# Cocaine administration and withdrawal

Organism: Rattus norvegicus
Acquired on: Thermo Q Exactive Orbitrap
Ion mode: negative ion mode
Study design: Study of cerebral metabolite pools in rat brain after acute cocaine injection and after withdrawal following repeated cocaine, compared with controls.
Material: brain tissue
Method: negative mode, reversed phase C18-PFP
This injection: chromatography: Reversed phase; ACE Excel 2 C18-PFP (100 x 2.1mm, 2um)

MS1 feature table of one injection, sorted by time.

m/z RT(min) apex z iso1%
484.4 4.92 6.8e3 - -
434.4 4.92 6.1e3 - -
894.5 4.92 6.1e3 - -
260.1 4.92 5.7e3 - -
311.2 4.92 2.3e4 1 24
183.2 4.92 1.6e4 - -
483.2 4.92 9.1e3 - -
902.4 4.92 5.4e3 - -
377.3 4.93 1.8e4 1 30
535.6 4.93 1.3e4 - -
904.4 4.93 8.6e3 1 51
565.4 4.93 6.8e3 1 50
360.3 4.93 6.5e3 - -
893.0 4.93 5.7e3 - -
863.1 4.93 5.6e3 - -
376.3 4.94 3.8e4 - -
506.3 4.94 5.4e3 - -
315.3 4.95 1.1e4 1 34
327.3 4.95 1.0e4 1 35
250.3 4.96 1.5e4 - -
253.2 4.96 1.3e4 - -
309.3 4.96 1.1e4 - -
265.2 4.96 8.9e3 - -
487.3 4.96 7.3e3 - -
371.3 4.96 7.0e3 - -
421.3 4.96 5.7e3 - -
330.4 4.96 5.6e3 - -
319.3 4.96 3.4e4 1 28
339.3 4.96 2.3e4 1 30
356.7 4.96 8.4e3 - -
399.2 4.97 1.9e4 - -
211.1 4.97 1.5e4 - -
207.0 4.97 1.4e4 - -
285.2 4.97 9.2e3 - -
765.7 4.97 7.5e3 1 62
491.3 4.97 7.1e3 - -
449.2 4.98 2.3e4 1 29
400.3 4.98 1.7e4 - -
972.0 4.98 1.1e4 - -
389.4 4.98 8.6e3 - -
